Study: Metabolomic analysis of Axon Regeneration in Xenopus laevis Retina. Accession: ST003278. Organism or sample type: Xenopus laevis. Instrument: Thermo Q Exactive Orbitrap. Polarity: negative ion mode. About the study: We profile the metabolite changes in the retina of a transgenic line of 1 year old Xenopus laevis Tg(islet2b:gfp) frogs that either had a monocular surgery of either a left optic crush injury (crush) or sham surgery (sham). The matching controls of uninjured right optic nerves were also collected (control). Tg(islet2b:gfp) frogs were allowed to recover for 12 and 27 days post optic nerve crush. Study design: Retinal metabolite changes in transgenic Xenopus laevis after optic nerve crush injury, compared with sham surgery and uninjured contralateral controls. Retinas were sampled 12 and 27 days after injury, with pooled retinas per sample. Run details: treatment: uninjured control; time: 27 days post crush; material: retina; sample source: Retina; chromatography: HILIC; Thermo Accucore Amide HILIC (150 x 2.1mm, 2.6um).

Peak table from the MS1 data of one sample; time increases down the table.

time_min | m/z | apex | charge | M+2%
4.84 | 216.853 | 5.0e4 | - | -
4.84 | 165.894 | 4.5e4 | - | -
4.86 | 80.973 | 2.4e5 | - | -
4.86 | 131.915 | 2.1e5 | - | -
4.86 | 91.490 | 1.3e5 | - | -
4.86 | 318.019 | 1.3e5 | - | -
4.86 | 150.887 | 1.3e5 | - | -
4.86 | 90.518 | 1.2e5 | - | -
4.86 | 146.927 | 9.8e4 | - | -
4.86 | 102.018 | 7.8e4 | - | -
4.88 | 244.096 | 2.1e5 | - | -
4.88 | 146.921 | 1.9e5 | - | -
4.88 | 159.844 | 1.8e5 | - | -
4.88 | 145.930 | 1.2e5 | - | -
4.88 | 94.924 | 1.0e5 | - | -
4.88 | 114.933 | 1.0e5 | - | -
4.88 | 118.923 | 7.6e4 | - | -
4.88 | 213.879 | 7.4e4 | - | -
4.90 | 73.969 | 4.1e4 | - | -
4.91 | 116.920 | 2.8e5 | - | -
4.91 | 154.868 | 2.6e5 | - | -
4.91 | 174.839 | 2.6e5 | - | -
4.91 | 172.842 | 2.5e5 | - | -
4.91 | 309.987 | 2.3e5 | - | -
4.91 | 223.849 | 1.9e5 | - | -
4.91 | 163.897 | 1.9e5 | - | -
4.91 | 113.925 | 1.8e5 | - | -
4.91 | 138.889 | 1.4e5 | - | -
4.91 | 171.831 | 1.4e5 | - | -
4.91 | 161.849 | 1.2e5 | - | -
4.91 | 179.841 | 1.0e5 | - | -
4.91 | 172.860 | 1.0e5 | - | -
4.91 | 324.305 | 4.2e4 | - | -
4.95 | 121.013 | 2.3e5 | - | -
4.95 | 91.014 | 1.9e5 | - | -
4.95 | 87.707 | 1.0e5 | - | -
4.95 | 137.024 | 4.8e4 | - | -
4.97 | 92.927 | 1.8e5 | - | -
4.97 | 159.065 | 6.0e4 | - | -
4.98 | 789.334 | 1.4e5 | - | -
4.98 | 87.706 | 1.0e5 | - | -
4.98 | 256.994 | 7.8e4 | - | -
5.00 | 102.956 | 2.1e5 | - | -
5.00 | 199.808 | 8.2e4 | - | -
5.00 | 152.883 | 5.9e4 | - | -
5.00 | 160.022 | 5.4e4 | - | -
5.02 | 194.905 | 1.1e5 | - | -
5.02 | 293.176 | 4.0e4 | - | -
5.04 | 254.125 | 8.3e4 | - | -
5.05 | 413.650 | 2.6e5 | - | -
5.05 | 443.678 | 2.1e5 | - | -
5.05 | 192.928 | 1.8e5 | - | -
5.05 | 157.871 | 1.3e5 | - | -
5.05 | 467.716 | 1.2e5 | - | -
5.05 | 81.977 | 9.7e4 | - | -
5.05 | 87.708 | 8.0e4 | - | -
5.05 | 180.972 | 5.3e4 | - | -
5.07 | 138.859 | 2.8e5 | - | -
5.07 | 119.034 | 1.5e5 | - | -
5.07 | 179.841 | 1.3e5 | - | -
5.07 | 156.056 | 1.1e5 | - | -
5.07 | 789.374 | 7.0e4 | - | -
5.09 | 90.518 | 8.2e4 | - | -
5.12 | 299.867 | 1.5e5 | - | -
5.12 | 158.978 | 7.1e4 | - | -
5.12 | 263.958 | 6.8e4 | - | -
5.12 | 220.099 | 3.5e4 | - | -
5.14 | 172.082 | 1.1e5 | - | -
5.14 | 336.859 | 5.3e4 | - | -
5.16 | 127.897 | 2.8e5 | - | -
5.16 | 148.007 | 2.7e5 | - | -
5.16 | 172.091 | 2.7e5 | - | -
5.16 | 217.866 | 2.7e5 | - | -
5.16 | 125.872 | 2.6e5 | - | -
5.16 | 174.864 | 2.4e5 | - | -
5.16 | 176.837 | 2.3e5 | - | -
5.16 | 179.902 | 2.2e5 | - | -
5.16 | 172.093 | 2.2e5 | - | -
5.16 | 159.859 | 2.1e5 | - | -
5.16 | 212.979 | 2.0e5 | - | -
5.16 | 265.851 | 2.0e5 | - | -
5.16 | 211.831 | 1.9e5 | - | -
5.16 | 231.932 | 1.9e5 | - | -
5.16 | 203.947 | 1.9e5 | - | -
5.16 | 162.982 | 1.9e5 | - | -
5.16 | 178.834 | 1.8e5 | - | -
5.16 | 879.176 | 1.8e5 | - | -
5.16 | 191.929 | 1.6e5 | - | -
5.16 | 194.924 | 1.6e5 | - | -
5.16 | 222.080 | 1.6e5 | - | -
5.16 | 126.935 | 1.6e5 | - | -
5.16 | 168.875 | 1.5e5 | - | -
5.16 | 177.865 | 1.5e5 | - | -
5.16 | 253.827 | 1.5e5 | - | -
5.16 | 250.112 | 1.5e5 | - | -
5.16 | 256.822 | 1.5e5 | - | -
5.16 | 297.870 | 1.5e5 | - | -
5.16 | 142.896 | 1.5e5 | - | -
5.16 | 261.893 | 1.5e5 | - | -
5.16 | 159.878 | 1.4e5 | - | -
5.16 | 185.865 | 1.4e5 | - | -
5.16 | 171.871 | 1.3e5 | - | -
5.16 | 162.834 | 1.3e5 | - | -
5.16 | 127.869 | 1.3e5 | - | -
5.16 | 258.916 | 1.3e5 | - | -
5.16 | 208.837 | 1.3e5 | - | -
5.16 | 144.991 | 1.3e5 | - | -
5.16 | 92.974 | 1.2e5 | - | -
5.16 | 181.900 | 1.2e5 | - | -
5.16 | 228.994 | 1.1e5 | - | -
5.16 | 182.988 | 1.1e5 | - | -
5.16 | 194.915 | 1.1e5 | - | -
5.16 | 105.959 | 1.1e5 | - | -
5.16 | 267.848 | 1.1e5 | - | -
5.16 | 144.943 | 1.0e5 | - | -
5.16 | 186.883 | 1.0e5 | - | -
5.16 | 238.859 | 1.0e5 | - | -
5.16 | 229.884 | 1.0e5 | - | -
5.16 | 161.875 | 9.9e4 | - | -
5.16 | 165.843 | 9.4e4 | - | -
5.16 | 245.948 | 9.3e4 | - | -
5.16 | 206.944 | 9.2e4 | - | -
5.16 | 169.874 | 9.2e4 | - | -
5.16 | 194.989 | 9.1e4 | - | -
5.16 | 115.039 | 9.1e4 | - | -
5.16 | 263.890 | 8.9e4 | - | -
5.16 | 178.815 | 8.9e4 | - | -
5.16 | 159.869 | 8.7e4 | - | -
5.16 | 178.904 | 8.3e4 | - | -
5.16 | 225.897 | 8.3e4 | - | -
5.16 | 231.881 | 8.2e4 | - | -
5.16 | 181.837 | 8.2e4 | - | -
5.16 | 301.864 | 7.6e4 | - | -
5.16 | 162.902 | 7.3e4 | - | -
5.16 | 308.770 | 7.0e4 | - | -
5.16 | 209.062 | 6.8e4 | - | -
5.16 | 170.872 | 6.6e4 | - | -
5.16 | 130.957 | 6.5e4 | - | -
5.16 | 114.989 | 6.3e4 | - | -
5.16 | 248.887 | 6.2e4 | - | -
5.16 | 118.004 | 5.9e4 | - | -
5.16 | 240.856 | 5.8e4 | - | -
5.16 | 176.817 | 5.8e4 | - | -
5.16 | 182.900 | 5.2e4 | - | -
5.16 | 279.867 | 5.2e4 | - | -
5.16 | 178.977 | 5.1e4 | - | -
5.16 | 224.077 | 4.8e4 | - | -
5.16 | 183.920 | 4.8e4 | - | -
5.16 | 238.093 | 4.8e4 | - | -
5.16 | 326.831 | 4.7e4 | - | -
5.16 | 252.109 | 4.6e4 | - | -
5.16 | 243.756 | 4.6e4 | - | -
5.16 | 306.773 | 4.6e4 | - | -
5.16 | 233.931 | 4.3e4 | - | -
5.16 | 104.953 | 4.3e4 | - | -
5.16 | 218.817 | 4.2e4 | - | -
5.16 | 222.853 | 3.4e4 | - | -
5.16 | 144.894 | 3.2e4 | - | -
5.16 | 162.825 | 3.1e4 | - | -
5.18 | 172.083 | 1.7e5 | - | -
5.18 | 217.860 | 1.1e5 | - | -
5.18 | 305.964 | 1.1e5 | - | -
5.18 | 307.961 | 8.7e4 | - | -
5.18 | 219.090 | 4.5e4 | - | -
5.19 | 180.899 | 2.6e5 | - | -
5.25 | 192.928 | 7.2e4 | - | -
5.25 | 285.909 | 1.8e4 | - | -
5.25 | 294.982 | 1.4e4 | - | -
5.26 | 107.993 | 3.6e4 | - | -
5.28 | 203.799 | 2.7e5 | - | -
5.28 | 223.799 | 2.7e5 | - | -
5.28 | 126.880 | 1.9e5 | - | -
5.28 | 223.849 | 1.9e5 | - | -
5.28 | 157.872 | 1.8e5 | - | -
5.28 | 177.844 | 1.7e5 | - | -
5.28 | 225.796 | 1.6e5 | - | -
5.28 | 197.803 | 1.6e5 | - | -
5.28 | 179.841 | 1.6e5 | - | -
5.28 | 222.080 | 1.5e5 | 1 | 42
5.28 | 232.109 | 1.4e5 | - | -
5.28 | 307.961 | 1.4e5 | - | -
5.28 | 127.896 | 1.4e5 | - | -
5.28 | 128.877 | 1.3e5 | - | -
5.28 | 305.964 | 1.2e5 | - | -
5.28 | 260.141 | 1.2e5 | - | -
5.28 | 238.858 | 1.2e5 | - | -
5.28 | 184.886 | 1.2e5 | - | -
5.28 | 203.844 | 1.1e5 | - | -
5.28 | 148.007 | 1.1e5 | - | -
5.28 | 246.125 | 1.1e5 | - | -
5.28 | 228.994 | 1.0e5 | - | -
5.28 | 161.849 | 8.3e4 | - | -
5.28 | 202.802 | 8.1e4 | - | -
5.28 | 297.869 | 7.7e4 | - | -
5.28 | 125.872 | 7.6e4 | - | -
5.28 | 171.870 | 6.7e4 | - | -
5.28 | 178.833 | 6.1e4 | - | -
5.28 | 240.855 | 6.1e4 | - | -
5.28 | 105.959 | 6.0e4 | - | -
5.28 | 238.093 | 5.8e4 | - | -
